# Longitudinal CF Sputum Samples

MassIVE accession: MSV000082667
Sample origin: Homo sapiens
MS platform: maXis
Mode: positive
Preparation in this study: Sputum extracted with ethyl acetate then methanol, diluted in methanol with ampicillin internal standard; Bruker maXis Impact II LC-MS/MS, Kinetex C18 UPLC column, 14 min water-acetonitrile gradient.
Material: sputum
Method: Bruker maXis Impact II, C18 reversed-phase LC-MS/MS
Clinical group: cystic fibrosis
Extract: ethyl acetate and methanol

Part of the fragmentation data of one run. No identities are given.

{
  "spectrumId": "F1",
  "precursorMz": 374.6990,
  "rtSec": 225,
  "msms": {"129.099": 100, "229.155": 89, "70.060": 52, "120.078": 52, "217.080": 43, "84.040": 37, "88.035": 37, "84.076": 35, "181.060": 30, "230.161": 19, "102.050": 18, "86.091": 17, "110.066": 17, "139.050": 13, "157.059": 12, "154.051": 11, "199.067": 11, "276.169": 11, "132.103": 9, "136.073": 8, "357.246": 8, "269.093": 7, "143.118": 7, "358.261": 7, "85.025": 7, "294.180": 7, "231.112": 7, "130.103": 7}
}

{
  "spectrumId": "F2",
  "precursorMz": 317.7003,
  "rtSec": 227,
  "msms": {"120.078": 100, "84.076": 40, "166.084": 20, "129.100": 17, "183.149": 13, "200.176": 13, "121.079": 9, "86.093": 8, "271.213": 6, "257.195": 6, "141.100": 6, "185.166": 5, "210.161": 5, "149.054": 5, "101.103": 4, "103.049": 4, "155.115": 4, "171.111": 4, "213.160": 3, "130.102": 3}
}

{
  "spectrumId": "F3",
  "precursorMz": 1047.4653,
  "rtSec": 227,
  "msms": {"1047.472": 100, "675.303": 28, "585.252": 17, "129.098": 14, "415.167": 13, "916.375": 12, "787.333": 10, "244.130": 9, "544.204": 9, "676.306": 8, "587.254": 7, "716.293": 6, "226.116": 6, "355.164": 6, "545.208": 6, "274.095": 6, "344.129": 5, "444.210": 5, "373.177": 4, "677.318": 4, "917.377": 4, "1029.453": 4, "345.139": 4, "640.290": 4}
}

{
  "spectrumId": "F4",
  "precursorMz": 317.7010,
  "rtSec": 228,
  "msms": {"120.078": 100, "84.076": 20, "166.086": 15, "129.097": 14, "155.116": 9, "183.148": 9, "121.083": 7, "141.100": 5, "200.176": 5, "138.125": 5, "103.047": 5, "86.091": 4, "210.160": 4, "129.065": 4, "197.162": 3, "271.212": 3, "167.085": 3, "185.164": 3, "149.011": 3}
}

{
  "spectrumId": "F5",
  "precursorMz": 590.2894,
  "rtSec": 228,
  "msms": {"136.073": 100, "239.111": 74, "182.080": 68, "340.163": 40, "322.150": 38, "439.233": 37, "193.097": 21, "421.218": 20, "165.054": 18, "293.116": 16, "183.148": 14, "341.167": 13, "102.052": 13, "348.167": 12, "296.137": 11, "265.122": 11, "137.075": 10, "240.117": 10, "86.092": 10, "440.229": 9, "166.057": 9, "422.226": 9, "195.085": 8, "110.068": 8, "323.153": 8, "350.138": 7, "304.142": 7, "463.229": 7}
}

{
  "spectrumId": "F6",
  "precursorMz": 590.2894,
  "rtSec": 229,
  "msms": {"136.073": 100, "239.110": 65, "182.080": 47, "340.164": 43, "421.221": 33, "322.153": 30, "439.231": 25, "110.067": 18, "193.099": 17, "165.053": 17, "86.090": 14, "70.060": 13, "348.166": 12, "293.110": 11, "167.091": 10, "183.146": 10, "116.069": 9, "102.051": 9, "243.109": 8, "235.109": 8, "296.137": 8, "263.104": 8, "195.087": 7, "350.140": 7, "173.125": 7, "265.117": 7, "172.070": 7, "422.225": 7}
}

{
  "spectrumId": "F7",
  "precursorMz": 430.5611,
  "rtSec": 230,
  "msms": {"110.067": 100, "120.078": 76, "223.154": 69, "251.150": 35, "227.113": 29, "169.094": 24, "141.100": 20, "178.133": 19, "298.139": 14, "86.091": 14, "336.168": 8, "209.100": 8, "70.062": 8, "136.075": 7, "197.128": 7, "166.059": 7, "84.040": 7, "111.071": 7, "102.049": 6, "142.103": 6, "224.156": 6, "74.054": 6, "252.156": 6, "121.081": 5, "156.074": 5, "237.133": 5, "397.223": 5, "139.085": 5}
}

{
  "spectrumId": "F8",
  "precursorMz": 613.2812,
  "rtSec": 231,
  "msms": {"136.073": 100, "159.075": 24, "102.052": 19, "221.093": 17, "258.108": 16, "548.285": 14, "187.070": 12, "86.093": 11, "129.099": 11, "137.075": 10, "201.085": 9, "141.063": 9, "70.060": 9, "329.150": 8, "272.127": 7, "407.159": 7, "376.148": 6, "421.172": 6, "129.062": 6, "247.100": 6, "110.068": 6, "243.135": 5, "226.122": 5, "285.136": 5, "269.126": 5, "292.129": 5, "417.247": 5, "306.148": 4}
}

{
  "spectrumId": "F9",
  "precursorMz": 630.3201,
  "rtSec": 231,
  "msms": {"136.073": 100, "129.101": 23, "265.117": 15, "281.149": 15, "86.092": 14, "584.270": 14, "226.119": 12, "283.138": 12, "101.066": 11, "84.040": 9, "70.061": 9, "187.106": 8, "137.075": 7, "387.155": 6, "240.135": 6, "249.161": 6, "277.155": 6, "421.204": 6, "585.274": 5, "172.106": 5, "293.113": 5, "489.236": 5, "596.228": 5, "130.102": 4, "217.085": 4, "282.150": 4, "253.095": 4, "102.045": 4}
}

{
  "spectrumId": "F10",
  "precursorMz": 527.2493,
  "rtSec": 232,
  "msms": {"276.040": 100, "86.092": 18, "120.077": 13, "136.073": 10, "277.043": 10, "222.094": 5, "300.154": 5, "267.117": 5, "277.104": 5, "201.123": 4, "278.042": 4, "155.081": 4, "110.070": 4, "129.099": 4, "306.161": 3, "279.119": 3, "237.122": 3, "215.136": 3, "132.095": 3, "323.209": 3, "84.078": 3}
}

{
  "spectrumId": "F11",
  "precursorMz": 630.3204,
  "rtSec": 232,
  "msms": {"136.073": 100, "129.100": 16, "226.120": 15, "70.059": 11, "281.152": 10, "137.076": 10, "265.122": 9, "86.091": 9, "283.134": 8, "217.087": 8, "84.075": 8, "187.109": 8, "288.079": 8, "472.244": 7, "118.083": 7, "84.040": 7, "355.198": 7, "249.159": 7, "72.077": 6, "141.099": 6, "584.276": 6, "127.083": 6, "120.076": 6, "297.160": 6, "215.138": 6, "240.129": 6, "328.119": 6, "293.115": 6}
}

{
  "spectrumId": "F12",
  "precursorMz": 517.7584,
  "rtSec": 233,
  "msms": {"86.092": 100, "70.060": 86, "188.069": 63, "172.070": 61, "235.118": 60, "110.068": 54, "120.078": 52, "84.040": 46, "226.117": 45, "345.166": 43, "144.074": 38, "129.100": 38, "136.073": 30, "267.120": 28, "159.090": 28, "355.159": 27, "146.058": 22, "201.121": 22, "102.051": 21, "127.047": 21, "265.102": 20, "84.075": 18, "101.067": 17, "492.221": 14, "346.172": 13, "285.154": 13, "132.099": 13, "205.095": 12}
}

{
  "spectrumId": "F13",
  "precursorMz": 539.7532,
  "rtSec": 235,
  "msms": {"188.069": 100, "345.169": 51, "235.118": 46, "110.068": 35, "70.060": 28, "159.090": 27, "120.077": 26, "86.091": 20, "226.117": 20, "363.181": 20, "355.166": 19, "84.040": 17, "205.095": 16, "183.148": 16, "492.225": 15, "474.216": 14, "136.073": 13, "215.140": 12, "346.167": 11, "198.127": 11, "213.087": 11, "101.068": 10, "372.190": 10, "231.105": 9, "369.148": 9, "146.051": 9, "491.237": 8, "509.243": 8}
}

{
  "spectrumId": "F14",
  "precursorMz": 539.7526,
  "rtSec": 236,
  "msms": {"188.070": 100, "235.118": 60, "136.073": 54, "345.169": 52, "70.060": 46, "86.092": 37, "84.040": 36, "110.068": 34, "159.089": 29, "226.118": 26, "120.078": 24, "101.068": 22, "205.093": 22, "492.221": 21, "183.148": 15, "355.162": 15, "355.283": 15, "363.180": 14, "372.193": 13, "146.057": 13, "241.083": 13, "258.111": 11, "509.251": 11, "536.211": 11, "198.124": 10, "197.134": 10, "491.236": 10, "236.121": 9}
}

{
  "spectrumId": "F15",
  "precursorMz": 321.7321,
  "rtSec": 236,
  "msms": {"86.092": 100, "143.115": 69, "147.110": 47, "199.178": 38, "130.085": 37, "246.179": 23, "129.099": 16, "84.076": 15, "72.076": 14, "227.173": 14, "110.069": 11, "225.097": 10, "171.109": 8, "87.093": 8, "185.168": 8, "132.088": 5, "192.073": 5, "265.107": 5}
}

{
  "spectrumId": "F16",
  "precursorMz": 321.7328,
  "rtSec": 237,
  "msms": {"86.092": 100, "143.116": 37, "147.112": 24, "199.179": 24, "130.083": 18, "246.182": 16, "84.076": 16, "225.099": 10, "185.162": 8, "129.099": 6, "110.068": 6, "226.101": 5, "87.098": 5, "70.060": 4, "227.175": 4, "144.120": 3}
}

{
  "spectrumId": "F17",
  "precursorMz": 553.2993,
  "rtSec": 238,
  "msms": {"201.122": 100, "297.156": 49, "86.092": 26, "229.118": 21, "129.100": 20, "306.144": 19, "115.085": 17, "325.150": 17, "116.068": 16, "218.151": 15, "84.076": 14, "110.069": 13, "113.068": 13, "70.060": 13, "120.078": 13, "468.367": 12, "496.363": 12, "166.084": 11, "202.124": 11, "298.159": 9, "289.113": 9, "130.083": 7, "215.137": 7, "326.159": 6, "383.280": 6, "198.085": 6, "147.109": 6, "211.149": 6}
}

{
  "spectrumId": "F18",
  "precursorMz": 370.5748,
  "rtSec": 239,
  "msms": {"355.282": 100, "242.198": 81, "86.092": 75, "270.192": 74, "155.080": 60, "225.170": 59, "70.060": 57, "284.125": 53, "157.106": 52, "129.099": 35, "112.084": 25, "147.111": 22, "218.150": 22, "130.083": 21, "84.076": 21, "356.284": 21, "127.084": 18, "102.050": 18, "269.211": 16, "187.071": 16, "243.200": 14, "183.149": 14, "159.074": 13, "300.157": 13, "256.129": 13, "120.078": 12, "271.197": 10, "215.139": 9}
}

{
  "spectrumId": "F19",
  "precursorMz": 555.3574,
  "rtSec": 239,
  "msms": {"496.363": 100, "555.359": 84, "130.083": 70, "147.111": 58, "129.100": 54, "284.126": 51, "218.149": 41, "468.363": 41, "297.157": 38, "86.092": 33, "102.052": 32, "84.076": 28, "253.167": 26, "70.060": 25, "383.278": 23, "120.079": 22, "366.253": 22, "497.358": 22, "155.078": 21, "225.172": 21, "469.377": 19, "355.281": 17, "116.068": 16, "479.335": 15, "84.040": 14, "331.235": 13, "325.147": 13, "202.125": 13}
}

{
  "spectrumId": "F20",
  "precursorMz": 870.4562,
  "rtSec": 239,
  "msms": {"628.330": 100, "398.169": 98, "497.237": 57, "287.135": 36, "629.334": 32, "370.173": 27, "399.172": 21, "213.087": 19, "469.244": 19, "270.108": 18, "640.291": 17, "870.452": 17, "739.365": 16, "611.303": 15, "380.156": 15, "215.141": 15, "186.084": 11, "498.242": 10, "721.354": 9, "301.114": 9, "70.060": 8, "641.296": 8, "630.332": 8, "622.280": 8, "511.249": 8, "612.306": 8, "494.232": 8, "480.202": 8}
}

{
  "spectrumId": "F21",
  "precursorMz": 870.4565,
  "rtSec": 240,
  "msms": {"398.167": 100, "628.330": 84, "497.237": 44, "213.086": 34, "287.135": 31, "629.338": 28, "399.171": 23, "469.239": 20, "270.103": 18, "640.295": 16, "870.452": 16, "739.367": 14, "215.136": 14, "626.281": 12, "370.169": 12, "227.100": 12, "70.059": 11, "612.310": 11, "611.301": 10, "285.154": 10, "473.224": 10, "301.114": 9, "380.157": 9, "630.341": 9, "622.289": 9, "480.202": 8, "511.248": 8, "740.350": 8}
}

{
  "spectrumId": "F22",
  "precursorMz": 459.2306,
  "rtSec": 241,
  "msms": {"110.068": 100, "136.073": 55, "120.078": 48, "237.124": 27, "235.118": 19, "84.040": 16, "86.093": 15, "166.059": 13, "257.140": 13, "400.160": 11, "192.101": 11, "84.077": 11, "101.067": 11, "201.122": 9, "70.060": 9, "283.146": 9, "147.111": 8, "129.100": 8, "382.187": 8, "130.084": 8, "74.055": 7, "200.138": 7, "207.121": 7, "162.100": 7, "137.074": 6, "246.179": 6, "121.080": 6, "441.199": 6}
}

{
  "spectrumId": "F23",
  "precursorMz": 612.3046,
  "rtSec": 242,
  "msms": {"237.123": 100, "110.068": 38, "120.078": 28, "136.073": 26, "235.118": 22, "265.123": 18, "238.130": 15, "70.059": 14, "84.039": 11, "245.129": 10, "400.162": 9, "432.200": 9, "166.058": 9, "246.182": 9, "600.279": 9, "147.111": 8, "129.099": 8, "219.113": 8, "382.189": 7, "257.140": 7, "159.084": 7, "225.099": 7, "212.119": 7, "207.122": 6, "101.063": 6, "540.748": 6, "589.320": 6, "197.128": 6}
}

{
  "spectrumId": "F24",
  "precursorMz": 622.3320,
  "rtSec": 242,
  "msms": {"540.008": 100, "259.094": 54, "173.127": 48, "328.115": 48, "241.082": 46, "477.992": 46, "558.014": 46, "231.097": 40, "346.125": 37, "310.105": 34, "475.999": 32, "393.968": 30, "201.123": 29, "70.062": 25, "102.053": 23, "455.988": 23, "351.962": 21, "279.173": 20, "136.073": 18, "413.210": 17, "166.085": 16, "195.115": 15, "213.084": 15, "86.092": 15, "415.975": 15, "223.067": 14, "441.195": 14, "167.077": 14}
}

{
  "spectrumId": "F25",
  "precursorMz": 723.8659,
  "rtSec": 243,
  "msms": {"159.089": 100, "136.074": 58, "129.101": 33, "110.068": 21, "230.129": 16, "115.084": 15, "266.127": 14, "212.103": 13, "204.096": 12, "132.079": 12, "550.309": 12, "186.126": 11, "181.110": 11, "619.322": 11, "70.059": 11, "102.052": 11, "297.195": 10, "615.327": 10, "187.070": 10, "717.326": 10, "392.144": 9, "354.697": 9, "522.326": 8, "209.109": 8, "360.186": 8, "120.076": 8, "160.095": 8, "285.200": 7}
}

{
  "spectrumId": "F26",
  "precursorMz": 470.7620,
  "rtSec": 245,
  "msms": {"120.078": 100, "446.262": 22, "233.164": 19, "248.161": 14, "86.092": 12, "207.112": 11, "147.111": 11, "121.081": 10, "349.209": 9, "181.095": 7, "129.099": 7, "282.146": 7, "199.108": 6, "70.060": 5, "447.264": 5, "171.112": 5, "428.251": 5, "230.150": 4, "103.050": 4, "130.082": 3}
}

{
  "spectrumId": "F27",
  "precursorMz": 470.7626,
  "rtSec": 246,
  "msms": {"120.078": 100, "86.092": 17, "248.160": 16, "446.261": 15, "233.165": 11, "207.112": 10, "121.081": 10, "181.097": 10, "147.110": 9, "70.060": 8, "129.100": 8, "349.210": 7, "171.112": 7, "282.147": 6, "199.107": 5, "230.149": 5, "130.083": 5, "103.051": 4, "447.264": 3, "84.076": 3}
}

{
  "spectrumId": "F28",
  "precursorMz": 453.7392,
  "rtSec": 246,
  "msms": {"451.231": 100, "120.078": 98, "86.092": 68, "417.247": 56, "271.178": 54, "230.076": 53, "304.162": 49, "202.082": 41, "184.069": 38, "175.117": 37, "185.055": 36, "288.202": 34, "201.123": 34, "87.051": 30, "249.124": 27, "452.237": 26, "143.043": 26, "269.127": 19, "277.120": 19, "98.021": 18, "157.058": 18, "281.117": 17, "112.084": 17, "418.249": 16, "70.061": 15, "251.112": 15, "167.046": 14, "121.081": 14}
}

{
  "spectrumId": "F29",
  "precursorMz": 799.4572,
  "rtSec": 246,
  "msms": {"300.157": 100, "399.226": 72, "187.107": 50, "187.071": 24, "512.311": 22, "613.356": 21, "301.157": 19, "288.155": 17, "400.225": 17, "514.290": 11, "272.160": 11, "213.162": 11, "86.091": 10, "120.078": 10, "413.238": 9, "383.237": 9, "401.205": 8, "288.118": 8, "215.140": 8, "595.345": 8, "614.363": 8, "373.203": 7, "500.268": 7, "185.161": 7, "284.200": 6, "585.363": 6, "289.164": 6, "513.314": 5}
}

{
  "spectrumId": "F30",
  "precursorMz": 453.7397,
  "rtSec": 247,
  "msms": {"120.078": 100, "451.232": 93, "86.092": 76, "271.177": 50, "417.246": 48, "202.082": 48, "185.055": 39, "304.162": 35, "230.077": 35, "249.124": 34, "452.234": 30, "269.126": 30, "251.113": 27, "288.203": 27, "277.120": 26, "281.112": 26, "201.124": 24, "184.070": 24, "175.118": 23, "88.035": 23, "143.043": 22, "87.051": 21, "157.059": 20, "167.043": 19, "112.082": 17, "233.165": 17, "166.084": 15, "70.060": 12}
}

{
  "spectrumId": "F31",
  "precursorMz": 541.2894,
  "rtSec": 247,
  "msms": {"223.156": 100, "251.151": 84, "120.078": 74, "169.096": 71, "286.176": 56, "110.068": 52, "298.141": 52, "141.100": 44, "70.060": 42, "189.123": 22, "178.133": 20, "86.092": 16, "252.151": 15, "419.244": 15, "528.249": 13, "138.064": 13, "445.208": 12, "224.157": 12, "170.100": 11, "417.214": 10, "270.144": 9, "249.125": 9, "389.699": 9, "159.088": 8, "299.139": 8, "206.130": 8, "201.083": 7, "529.249": 7}
}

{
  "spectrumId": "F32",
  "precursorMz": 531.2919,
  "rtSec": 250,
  "msms": {"215.139": 100, "120.078": 34, "216.140": 17, "101.067": 15, "70.059": 14, "459.229": 12, "442.206": 10, "331.173": 10, "121.082": 10, "314.151": 8, "296.137": 8, "102.050": 7, "169.133": 7, "86.093": 7, "273.169": 7, "353.224": 7, "242.151": 6, "385.187": 5, "187.068": 5, "175.066": 5, "357.188": 5, "110.066": 5, "116.067": 5, "195.104": 5, "386.190": 5, "424.191": 4, "383.177": 4, "444.222": 4}
}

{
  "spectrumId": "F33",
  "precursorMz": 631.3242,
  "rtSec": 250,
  "msms": {"272.176": 100, "159.090": 29, "255.150": 22, "86.092": 17, "315.167": 16, "200.144": 15, "300.172": 13, "187.085": 12, "170.059": 12, "273.177": 11, "132.100": 11, "130.062": 10, "333.175": 8, "144.084": 8, "227.153": 7, "219.132": 7, "129.099": 7, "70.060": 6, "316.166": 6, "283.140": 6, "132.079": 5, "201.119": 5, "171.072": 5, "276.156": 5, "258.144": 5, "327.183": 5, "615.315": 5, "456.227": 5}
}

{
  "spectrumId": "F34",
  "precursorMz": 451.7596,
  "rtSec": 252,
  "msms": {"173.127": 100, "254.160": 45, "86.092": 35, "237.134": 32, "185.101": 26, "373.236": 18, "70.060": 16, "401.229": 13, "302.172": 13, "120.078": 12, "384.205": 10, "195.112": 9, "174.131": 9, "113.067": 7, "115.083": 7, "194.128": 7, "128.103": 7, "201.120": 7, "259.156": 6, "255.163": 6, "87.051": 6, "356.212": 6, "212.141": 6, "157.094": 5, "374.240": 5, "449.241": 5, "217.131": 4, "112.083": 4}
}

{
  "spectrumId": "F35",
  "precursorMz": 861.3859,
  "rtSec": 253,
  "msms": {"861.384": 100, "159.090": 30, "136.073": 28, "120.078": 22, "86.092": 20, "70.060": 14, "130.062": 11, "112.084": 9, "856.879": 7, "141.100": 6, "857.125": 5, "854.385": 5, "850.632": 5, "115.083": 5, "854.132": 4, "170.058": 4, "856.631": 4, "95.055": 4, "850.880": 4, "853.889": 4, "857.629": 4, "857.386": 4, "169.095": 3, "850.383": 3, "854.633": 3, "113.068": 3, "849.889": 3, "137.076": 3}
}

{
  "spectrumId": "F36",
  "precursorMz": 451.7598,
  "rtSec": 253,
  "msms": {"173.127": 100, "254.162": 46, "86.092": 37, "185.101": 24, "237.134": 23, "373.235": 17, "401.232": 15, "302.173": 14, "70.060": 13, "128.104": 11, "195.112": 11, "113.067": 11, "259.155": 9, "201.121": 9, "255.163": 8, "384.203": 8, "174.129": 7, "120.077": 6, "87.050": 5, "118.084": 5, "212.140": 4, "194.127": 4, "238.134": 4, "356.210": 4, "115.084": 4, "449.240": 4, "72.076": 4, "332.168": 3}
}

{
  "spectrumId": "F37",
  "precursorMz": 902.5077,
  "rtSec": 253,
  "msms": {"902.511": 100, "844.153": 10, "159.089": 9, "229.152": 9, "302.169": 8, "130.062": 8, "454.278": 7, "449.236": 7, "70.059": 6, "112.083": 6, "237.133": 6, "384.200": 6, "573.340": 6, "136.071": 5, "702.387": 5, "860.887": 5}
}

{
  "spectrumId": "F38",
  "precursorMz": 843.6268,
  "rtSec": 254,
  "msms": {"843.626": 100, "159.090": 32, "120.078": 28, "86.092": 23, "136.074": 20, "70.060": 14, "130.063": 10, "112.084": 9, "836.376": 6, "836.624": 6, "141.100": 6, "170.058": 6, "832.126": 5, "839.622": 5, "839.370": 5, "832.375": 4, "160.094": 4, "84.041": 4, "832.878": 4, "115.085": 3, "836.882": 3, "191.117": 3, "229.154": 3, "839.122": 3, "101.067": 3, "815.113": 3, "837.128": 3, "832.626": 3}
}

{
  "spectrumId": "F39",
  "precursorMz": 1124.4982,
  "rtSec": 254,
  "msms": {"1124.498": 100, "1118.496": 18, "1118.809": 17, "1118.149": 15, "1110.495": 15, "1110.151": 12, "1109.811": 11, "1119.477": 11, "1119.826": 11, "1119.150": 10, "843.628": 8, "1113.508": 8, "1110.803": 7, "1107.478": 7, "1109.484": 7, "1074.160": 7, "1090.150": 6, "159.093": 6, "1113.175": 6, "1097.814": 5, "1114.155": 5, "843.136": 5}
}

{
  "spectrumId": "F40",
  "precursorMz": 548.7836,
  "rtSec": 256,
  "msms": {"136.073": 100, "235.144": 35, "417.721": 24, "159.089": 21, "256.145": 20, "70.061": 16, "125.068": 15, "284.140": 14, "418.216": 14, "137.077": 13, "120.077": 10, "263.135": 9, "404.223": 8, "450.246": 8, "230.113": 8, "433.217": 7, "72.075": 7, "251.114": 7, "86.093": 7, "110.068": 6, "285.165": 6, "119.078": 5, "112.083": 5, "268.135": 5, "369.185": 5, "415.215": 5, "170.055": 5, "517.241": 5}
}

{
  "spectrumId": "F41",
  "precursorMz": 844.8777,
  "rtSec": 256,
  "msms": {"843.374": 100, "843.125": 60, "159.090": 31, "120.078": 27, "136.074": 23, "130.063": 13, "112.083": 12, "86.092": 11, "70.060": 8, "832.369": 8, "141.101": 8, "832.623": 7, "832.876": 6, "245.077": 6, "346.128": 5, "836.874": 5, "844.885": 5, "170.058": 4, "115.082": 4, "267.133": 4, "836.633": 4, "839.123": 4, "836.377": 4, "95.056": 4, "229.154": 4, "833.121": 4, "132.078": 3, "101.067": 3}
}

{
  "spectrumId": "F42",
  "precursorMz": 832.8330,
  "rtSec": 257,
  "msms": {"229.155": 100, "455.177": 13, "230.157": 13, "70.060": 12, "245.078": 9, "340.152": 9, "86.092": 9, "541.230": 7, "442.156": 6, "360.105": 6, "699.244": 5, "409.171": 5, "229.120": 5, "312.155": 5, "425.127": 4, "412.185": 4, "301.156": 4, "470.150": 3, "456.181": 3, "524.208": 3}
}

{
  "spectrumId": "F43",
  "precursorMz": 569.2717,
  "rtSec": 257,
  "msms": {"110.068": 100, "237.123": 97, "120.078": 27, "136.073": 26, "235.119": 23, "265.119": 16, "84.040": 15, "207.121": 13, "192.102": 12, "101.067": 10, "195.087": 10, "166.058": 10, "238.128": 10, "86.091": 9, "400.164": 8, "266.120": 8, "282.123": 8, "283.140": 8, "497.216": 8, "257.139": 8, "446.210": 7, "382.188": 7, "382.155": 7, "118.082": 7, "225.098": 7, "285.135": 6, "480.719": 6, "70.061": 6}
}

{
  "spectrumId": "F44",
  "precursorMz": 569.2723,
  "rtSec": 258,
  "msms": {"237.123": 100, "110.068": 99, "136.073": 50, "235.119": 36, "120.078": 36, "84.040": 27, "265.119": 26, "238.128": 26, "183.112": 18, "101.067": 15, "70.060": 15, "229.117": 14, "257.141": 14, "207.126": 13, "174.091": 13, "382.189": 13, "86.092": 12, "118.083": 12, "72.077": 11, "166.059": 11, "497.214": 11, "285.135": 10, "111.071": 10, "192.100": 10, "195.086": 10, "283.146": 8, "228.134": 8, "397.688": 8}
}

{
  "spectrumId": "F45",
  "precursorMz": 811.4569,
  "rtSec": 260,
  "msms": {"155.080": 100, "252.135": 97, "567.280": 39, "127.084": 39, "323.209": 36, "438.234": 33, "811.460": 32, "351.203": 32, "294.182": 26, "652.370": 24, "680.359": 24, "413.205": 23, "681.366": 18, "266.187": 17, "549.274": 17, "70.060": 16, "341.179": 14, "330.165": 14, "169.131": 13, "568.277": 13, "360.117": 13, "86.091": 12, "662.349": 12, "324.213": 12, "381.213": 12, "420.227": 12, "253.137": 11, "213.088": 10}
}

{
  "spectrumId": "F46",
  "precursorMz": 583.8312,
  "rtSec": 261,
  "msms": {"129.099": 100, "212.103": 75, "86.092": 56, "84.076": 36, "101.068": 29, "200.103": 29, "325.186": 28, "186.121": 28, "226.119": 27, "118.083": 26, "386.179": 26, "214.120": 24, "70.060": 23, "299.212": 22, "297.192": 21, "229.154": 19, "526.300": 19, "515.225": 17, "297.152": 17, "325.153": 16, "183.075": 15, "299.169": 15, "89.066": 15, "342.182": 15, "413.218": 15, "155.080": 15, "200.140": 15, "120.077": 15}
}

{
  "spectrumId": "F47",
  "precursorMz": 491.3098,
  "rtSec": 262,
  "msms": {"86.092": 100, "225.171": 52, "468.368": 45, "284.126": 31, "102.051": 28, "383.281": 27, "155.079": 26, "355.284": 22, "253.166": 19, "70.060": 19, "366.253": 19, "469.369": 18, "479.340": 16, "203.137": 15, "338.257": 14, "84.039": 13, "157.106": 13, "215.139": 12, "382.291": 12, "256.128": 11, "270.195": 10, "451.345": 9, "127.085": 9, "115.084": 9, "120.077": 8, "242.196": 8, "183.148": 8, "197.127": 7}
}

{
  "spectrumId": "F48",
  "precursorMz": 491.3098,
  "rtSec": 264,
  "msms": {"86.092": 100, "225.171": 70, "468.365": 51, "284.122": 37, "383.279": 37, "253.169": 33, "155.079": 30, "366.251": 27, "102.051": 27, "355.281": 25, "70.061": 23, "112.083": 21, "469.367": 19, "479.333": 18, "270.194": 18, "203.138": 17, "157.107": 17, "84.042": 15, "338.256": 15, "256.131": 14, "451.342": 12, "183.151": 11, "127.085": 11, "356.288": 11, "197.127": 10, "120.076": 10, "211.145": 10, "215.140": 8}
}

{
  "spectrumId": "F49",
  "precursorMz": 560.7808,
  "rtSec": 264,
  "msms": {"223.108": 100, "251.103": 38, "380.148": 37, "287.136": 29, "398.169": 27, "213.086": 23, "224.110": 19, "86.093": 18, "136.072": 14, "270.109": 12, "370.174": 11, "132.100": 10, "84.040": 9, "72.076": 9, "269.128": 9, "70.061": 8, "101.067": 8, "381.150": 8, "469.241": 7, "231.171": 7, "185.091": 7, "493.230": 6, "190.080": 6, "399.176": 6, "186.088": 6, "452.218": 5, "355.162": 5, "252.106": 5}
}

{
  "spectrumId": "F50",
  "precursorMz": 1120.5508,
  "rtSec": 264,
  "msms": {"628.331": 100, "380.147": 34, "629.334": 31, "398.166": 30, "497.237": 29, "1120.550": 17, "741.413": 12, "989.459": 12, "890.386": 11, "251.103": 11, "498.239": 9, "469.241": 9, "493.235": 8, "611.309": 8, "223.107": 7, "630.335": 7, "610.321": 7, "381.152": 6, "287.135": 6, "370.175": 5, "742.417": 5, "990.461": 5, "511.248": 5, "399.170": 4, "213.087": 4, "270.109": 4, "891.391": 4, "480.215": 3}
}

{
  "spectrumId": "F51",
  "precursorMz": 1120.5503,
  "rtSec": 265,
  "msms": {"628.330": 100, "398.169": 47, "380.146": 39, "629.337": 36, "497.233": 27, "741.423": 17, "1120.557": 15, "493.238": 14, "610.318": 13, "990.458": 12, "989.454": 12, "223.104": 12, "251.102": 11, "611.300": 11, "890.381": 11, "399.168": 10, "469.241": 9, "287.136": 8, "494.235": 8, "381.147": 7, "285.162": 7, "326.172": 7, "511.250": 7, "370.170": 6, "705.305": 6, "230.114": 5, "630.342": 5, "479.223": 5}
}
